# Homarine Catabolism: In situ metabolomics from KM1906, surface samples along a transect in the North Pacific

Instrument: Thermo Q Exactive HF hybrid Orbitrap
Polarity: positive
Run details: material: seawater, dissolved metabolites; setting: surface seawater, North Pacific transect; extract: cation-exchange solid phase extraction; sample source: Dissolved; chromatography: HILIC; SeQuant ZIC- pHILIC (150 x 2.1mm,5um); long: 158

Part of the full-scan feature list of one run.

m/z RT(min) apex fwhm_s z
72.081 0.10 4.6e7 4 1
87.092 0.10 2.5e6 6 1
102.128 0.10 1.8e6 4 -
94.066 0.10 1.3e6 4 -
89.108 0.10 9.9e5 4 -
80.050 0.10 6.5e5 4 -
75.094 0.10 4.9e5 3 -
118.123 0.10 3.2e5 3 -
117.139 0.10 2.4e5 4 -
145.170 0.10 2.0e5 5 -
95.061 0.10 1.7e5 33 -
128.954 0.12 9.7e5 5 -
141.001 0.12 9.6e5 5 -
324.077 0.14 7.9e5 6 -
397.166 0.14 5.5e5 4 -
369.135 0.14 3.0e5 6 -
339.265 0.19 3.8e5 87 -
520.356 0.19 2.3e5 20 1
284.197 0.21 4.8e5 84 -
194.085 0.24 3.6e5 86 1
341.104 0.25 9.0e5 84 -
269.035 0.25 3.7e5 85 -
87.092 0.32 7.4e5 84 -
296.046 0.35 4.3e6 85 1
125.071 0.46 2.1e5 26 -
286.117 0.46 1.6e5 73 -
89.108 0.52 4.1e5 34 -
125.071 0.52 1.9e5 11 -
128.954 0.62 3.6e5 59 -
100.113 0.64 1.7e5 35 -
130.159 0.69 2.2e5 84 -
125.071 0.75 1.9e5 9 -
114.111 0.76 2.8e5 48 -
112.062 1.00 2.3e5 11 -
89.108 1.06 2.8e5 20 -
125.071 1.15 2.1e5 25 -
89.108 1.48 2.4e5 39 -
432.239 1.52 3.1e5 11 1
460.270 1.52 3.0e5 11 1
415.212 1.52 1.9e5 11 1
264.144 1.54 2.7e5 6 1
149.023 1.55 3.5e5 18 1
236.113 1.57 2.5e6 9 1
159.065 1.57 8.2e5 9 1
234.077 1.57 2.8e5 117 -
272.970 1.60 1.6e5 18 -
367.094 1.62 2.0e5 12 -
259.148 1.63 1.8e6 17 1
239.128 1.63 7.5e5 9 1
284.186 1.63 2.8e5 13 1
191.164 1.63 2.3e5 8 1
163.076 1.65 9.6e5 9 1
181.122 1.65 1.5e5 13 -
165.091 1.65 1.5e5 8 -
158.154 1.66 5.7e5 10 1
119.069 1.66 2.9e5 17 -
101.060 1.66 2.4e5 13 -
183.078 1.66 2.1e5 8 -
192.138 1.66 1.6e5 11 -
199.181 1.68 2.5e6 10 1
228.069 1.68 8.2e5 10 1
273.127 1.68 4.4e5 9 -
207.159 1.68 4.1e5 8 -
234.134 1.68 2.5e5 8 1
255.159 1.68 2.3e5 8 1
245.096 1.68 2.2e5 10 1
272.186 1.68 2.0e5 8 1
153.091 1.68 1.6e5 12 -
217.107 1.69 6.5e5 8 1
300.217 1.69 3.3e5 9 1
224.186 1.69 2.3e5 7 -
147.102 1.69 2.1e5 6 -
149.060 1.72 1.5e6 7 1
251.185 1.72 8.1e5 9 1
130.086 1.72 6.2e5 7 1
105.034 1.72 3.4e5 10 -
169.086 1.72 1.8e5 11 -
163.133 1.74 2.9e7 6 1
180.160 1.74 9.5e6 6 1
107.071 1.74 2.5e6 6 1
208.191 1.74 9.7e5 5 1
89.060 1.74 9.5e5 6 1
211.097 1.74 6.7e5 7 -
144.138 1.74 3.4e5 8 -
256.155 1.74 2.3e5 9 1
101.097 1.74 2.2e5 7 -
83.086 1.74 1.7e5 7 -
170.027 1.74 1.6e5 15 -
204.102 1.75 2.3e5 8 1
210.059 1.75 2.2e5 8 -
191.128 1.75 2.1e5 15 -
98.097 1.75 2.0e5 111 -
169.122 1.75 1.8e5 10 -
208.155 1.75 1.8e5 6 -
171.149 1.77 1.2e7 7 1
275.143 1.77 6.9e5 7 1
225.196 1.77 4.3e5 17 -
87.092 1.77 4.3e5 8 -
207.124 1.77 3.2e5 454 -
213.160 1.77 2.2e5 10 1
196.170 1.78 1.0e7 10 1
198.185 1.78 4.0e6 12 1
149.117 1.78 1.5e6 6 1
230.085 1.78 5.2e5 8 1
166.144 1.78 4.1e5 6 -
241.228 1.78 2.0e5 9 -
73.066 1.80 1.1e6 7 1
212.074 1.80 2.5e5 7 -
183.102 1.80 2.0e5 10 -
131.107 1.80 1.7e5 6 -
109.102 1.80 1.6e5 14 -
246.170 1.80 1.4e5 9 -
194.154 1.81 9.8e5 12 1
286.053 1.81 1.8e5 7 -
179.064 1.83 3.6e5 8 -
286.157 1.84 3.5e5 13 -
238.201 1.84 2.4e5 7 -
102.092 1.84 2.1e5 13 -
117.091 1.84 2.1e5 11 -
184.170 1.86 4.2e7 11 1
142.123 1.86 1.9e6 7 1
193.144 1.86 1.2e6 6 1
210.170 1.86 5.9e5 7 1
152.128 1.86 5.9e5 6 -
136.076 1.86 3.1e5 7 1
229.228 1.86 2.8e5 9 1
367.332 1.86 2.7e5 8 1
331.215 1.86 2.1e5 11 -
156.138 1.86 1.9e5 15 -
287.163 1.86 1.5e5 11 -
135.102 1.88 3.0e6 6 1
182.139 1.88 1.8e5 6 -
195.092 1.89 2.9e6 10 1
172.076 1.89 9.0e5 9 1
222.091 1.89 3.9e5 18 -
165.112 1.89 2.8e5 6 -
240.066 1.91 3.0e5 14 1
130.159 1.91 2.6e5 49 -
344.228 1.91 2.6e5 7 1
198.149 1.91 1.9e5 13 -
162.091 1.91 1.6e5 11 -
158.060 1.92 4.3e5 8 -
115.076 1.92 2.9e5 6 -
128.107 1.92 2.4e5 15 -
156.081 1.92 2.2e5 9 -
128.954 1.92 2.0e5 21 -
204.066 1.92 1.5e5 10 -
182.060 1.94 5.0e5 11 1
125.036 1.94 2.4e5 6 -
114.111 1.94 2.4e5 239 -
133.086 1.94 1.9e5 5 -
166.086 1.95 2.0e6 7 1
125.060 1.95 2.3e5 7 -
300.202 1.95 2.1e5 8 -
284.140 1.97 2.8e5 11 1
220.097 1.97 1.5e5 8 -
152.107 1.97 1.5e5 14 -
276.066 1.98 5.0e5 14 -
126.092 1.98 2.1e5 9 -
143.107 2.00 3.3e5 6 -
121.086 2.00 3.1e5 5 -
130.065 2.00 2.1e5 9 -
179.128 2.00 2.0e5 9 -
167.107 2.01 6.3e5 10 1
145.076 2.01 5.1e5 13 1
185.117 2.01 3.3e5 10 1
244.191 2.01 1.7e5 8 -
211.087 2.03 1.2e6 16 1
207.092 2.03 1.1e6 15 1
248.186 2.03 5.2e5 9 1
171.092 2.03 4.2e5 12 1
239.149 2.03 3.6e5 6 -
148.076 2.03 2.3e5 12 -
226.180 2.03 1.8e5 9 -
140.107 2.03 1.5e5 21 -
190.050 2.04 7.2e6 7 1
172.039 2.04 1.3e6 7 1
183.055 2.04 7.7e5 11 1
196.076 2.04 6.1e5 15 1
174.091 2.04 2.4e5 11 1
256.176 2.04 2.0e5 6 -
193.060 2.04 1.7e5 7 -
100.076 2.06 3.5e6 7 1
138.091 2.06 5.5e5 9 1
250.086 2.09 1.3e6 10 1
152.128 2.09 8.1e5 6 1
132.102 2.09 4.9e5 78 -
117.091 2.09 2.1e5 6 -
127.039 2.09 1.7e5 6 -
172.133 2.11 2.7e5 14 -
117.103 2.11 1.6e5 8 -
453.344 2.11 1.4e5 15 -
114.092 2.12 3.7e7 6 1
118.087 2.12 5.3e5 113 -
302.196 2.12 4.9e5 6 1
112.076 2.12 3.7e5 16 -
536.210 2.12 3.2e5 5 1
155.118 2.12 2.9e5 6 -
160.076 2.14 2.3e6 9 1
157.076 2.14 2.0e6 14 1
195.123 2.14 1.6e6 6 1
212.149 2.14 3.6e5 6 -
158.071 2.14 2.4e5 8 -
103.087 2.14 1.9e5 6 -
266.081 2.15 7.6e5 13 -
134.060 2.15 2.3e5 6 -
124.076 2.17 1.9e6 8 -
181.076 2.17 8.8e5 11 1
135.097 2.18 2.8e5 8 -
131.061 2.20 2.8e6 6 1
162.055 2.20 3.6e5 7 -
186.055 2.20 3.1e5 13 1
236.038 2.20 1.9e5 5 -
200.165 2.21 1.6e5 10 -
133.076 2.21 1.6e5 6 -
125.079 2.21 1.6e5 8 -
146.060 2.23 1.5e7 6 1
227.175 2.23 1.0e7 6 1
154.050 2.23 1.7e6 8 1
202.180 2.23 1.3e6 6 1
138.055 2.23 7.1e5 6 -
158.118 2.23 5.5e5 6 -
228.065 2.23 4.4e5 6 1
272.233 2.23 2.9e5 6 -
238.086 2.23 2.9e5 17 -
136.039 2.23 2.7e5 13 -
237.102 2.23 2.6e5 12 -
199.087 2.23 2.5e5 8 -
265.097 2.23 2.4e5 9 -
196.087 2.23 2.1e5 17 -
201.102 2.23 2.0e5 8 -
153.021 2.23 1.6e5 6 -
224.071 2.24 6.1e6 6 1
239.082 2.24 4.2e6 6 1
226.050 2.24 2.3e6 5 1
198.055 2.24 2.1e6 6 1
251.082 2.24 2.0e6 6 1
206.081 2.24 1.7e6 5 -
223.087 2.24 1.5e6 7 1
223.971 2.24 1.3e6 5 1
216.102 2.24 1.2e6 4 1
171.055 2.24 9.6e5 6 1
94.066 2.24 7.5e5 5 -
241.061 2.24 5.7e5 6 1
194.118 2.24 5.5e5 5 -
248.071 2.24 5.3e5 6 1
204.066 2.24 4.6e5 6 1
184.087 2.24 4.6e5 6 1
98.061 2.24 4.0e5 5 -
264.066 2.24 3.7e5 16 1
175.087 2.24 3.5e5 8 -
217.061 2.24 3.4e5 5 -
95.061 2.24 3.4e5 6 -
100.113 2.24 3.4e5 7 -
277.061 2.24 3.0e5 5 -
170.060 2.24 2.9e5 6 -
185.071 2.24 2.9e5 7 -
263.082 2.24 2.8e5 6 -
155.107 2.24 2.6e5 5 -
218.081 2.24 2.5e5 5 -
212.082 2.24 2.3e5 7 -
187.144 2.24 2.3e5 4 -
275.082 2.24 2.3e5 6 1
116.017 2.24 2.2e5 5 -
229.097 2.24 2.2e5 6 -
163.087 2.24 2.2e5 9 -
170.118 2.24 1.9e5 7 -
238.050 2.24 1.9e5 5 -
134.071 2.24 1.7e5 8 -
253.097 2.24 1.7e5 7 -
291.076 2.24 1.7e5 7 -
267.085 2.24 1.6e5 12 -
174.055 2.25 1.6e8 4 1
188.071 2.25 1.4e7 4 1
110.060 2.25 8.0e6 5 1
200.071 2.25 7.8e6 5 1
177.065 2.25 5.7e6 4 -
202.086 2.25 5.3e6 4 1
247.167 2.25 4.8e6 5 1
151.097 2.25 3.0e6 4 1
214.050 2.25 3.0e6 5 1
168.123 2.25 2.4e6 4 -
197.071 2.25 2.3e6 16 1
152.071 2.25 2.3e6 5 1
161.071 2.25 2.1e6 6 1
166.086 2.25 1.8e6 5 1
225.066 2.25 1.7e6 6 1
173.071 2.25 1.6e6 19 -
178.068 2.25 1.3e6 4 1
213.066 2.25 1.3e6 5 1
180.102 2.25 1.2e6 5 1
239.139 2.25 1.1e6 5 1
215.082 2.25 1.1e6 5 -
284.197 2.25 1.0e6 4 1
187.087 2.25 9.7e5 6 -
216.066 2.25 7.8e5 6 1
88.040 2.25 7.2e5 5 -
150.076 2.25 6.4e5 4 -
199.050 2.25 5.9e5 11 -
227.045 2.25 5.9e5 4 -
249.066 2.25 4.7e5 8 1
149.071 2.25 4.6e5 7 -
227.082 2.25 4.4e5 6 1
137.071 2.25 4.2e5 7 -
230.081 2.25 4.1e5 4 -
265.061 2.25 3.9e5 6 -
178.086 2.25 3.8e5 5 -
198.066 2.25 3.7e5 6 -
212.071 2.25 3.6e5 5 -
267.077 2.25 3.6e5 6 1
271.957 2.25 3.5e5 6 -
215.045 2.25 3.5e5 5 -
123.056 2.25 3.4e5 6 -
94.029 2.25 3.3e5 4 -
196.155 2.25 3.2e5 4 -
242.045 2.25 3.2e5 5 -
237.066 2.25 3.1e5 6 -
208.097 2.25 3.1e5 5 -
186.112 2.25 3.1e5 4 -
178.050 2.25 3.0e5 4 -
130.065 2.25 2.9e5 5 -
243.077 2.25 2.9e5 5 -
203.081 2.25 2.9e5 5 -
128.050 2.25 2.8e5 7 -
191.081 2.25 2.7e5 5 -
221.071 2.25 2.7e5 6 1
192.102 2.25 2.6e5 5 -
424.036 2.25 2.6e5 3 -
255.077 2.25 2.5e5 6 -
150.055 2.25 2.5e5 6 -
156.102 2.25 2.4e5 6 -
195.134 2.25 2.4e5 3 -
192.066 2.25 2.3e5 5 -
89.060 2.25 2.2e5 4 -
191.045 2.25 2.1e5 6 -
240.077 2.25 2.1e5 6 -
176.071 2.25 2.0e5 7 -
252.077 2.25 2.0e5 5 -
217.097 2.25 1.8e5 4 -
229.061 2.25 1.7e5 7 -
231.077 2.25 1.6e5 5 -
244.061 2.25 1.6e5 5 -
230.045 2.25 1.6e5 6 -
116.074 2.25 1.5e5 6 -
142.041 2.25 1.5e5 5 -
280.097 2.25 1.5e5 6 -
283.071 2.25 1.4e5 5 -
119.061 2.27 5.0e6 11 1
201.066 2.27 3.0e6 5 1
124.087 2.27 2.3e6 5 1
100.076 2.27 1.5e6 5 1
189.066 2.27 1.2e6 7 1
164.071 2.27 6.8e5 6 -
144.102 2.27 6.1e5 7 1
169.076 2.27 4.1e5 8 -
192.084 2.27 3.8e5 5 -
194.045 2.27 2.3e5 6 -
187.050 2.27 2.2e5 33 -
87.092 2.29 4.6e5 46 -
118.087 2.32 6.7e5 20 -
125.071 2.32 4.3e5 18 -
140.034 2.36 8.8e6 22 1
122.024 2.36 1.9e6 22 1
86.061 2.36 3.0e5 23 -
170.071 2.38 1.5e6 25 -
163.050 2.38 5.6e5 23 -
128.954 2.38 3.0e5 36 -
175.075 2.39 2.7e5 16 -
101.062 2.41 1.8e5 5 -
111.056 2.42 1.9e5 18 -
223.957 2.42 1.5e5 12 -
89.108 2.44 2.8e5 122 -
112.062 2.44 2.4e5 11 -
171.075 2.44 2.1e5 22 -
124.040 2.44 1.9e5 14 -
147.055 2.45 4.9e6 38 -
72.081 2.45 7.9e5 115 -
62.061 2.45 3.4e5 42 -
101.062 2.45 2.7e5 5 -
148.053 2.47 1.6e5 21 -
148.059 2.50 5.7e5 36 -
148.067 2.50 3.2e5 6 -
89.072 2.50 3.2e5 17 -
314.185 2.50 2.1e5 39 -
118.087 2.51 5.9e5 11 -
138.055 2.56 3.5e6 64 -
146.060 2.57 1.1e7 19 1
113.108 2.57 2.6e6 309 -
359.243 2.59 1.9e5 37 -
135.055 2.59 1.5e5 20 -
123.056 2.61 4.4e5 19 -
98.052 2.61 1.8e5 5 -
87.092 2.67 3.7e5 89 -
118.087 2.68 5.4e5 183 -
101.062 2.68 1.7e5 15 -
98.052 2.70 3.8e5 5 -
102.059 2.74 5.5e5 19 -
182.165 2.74 1.8e5 367 -
96.045 2.76 2.0e7 19 1
97.048 2.76 1.3e6 20 -
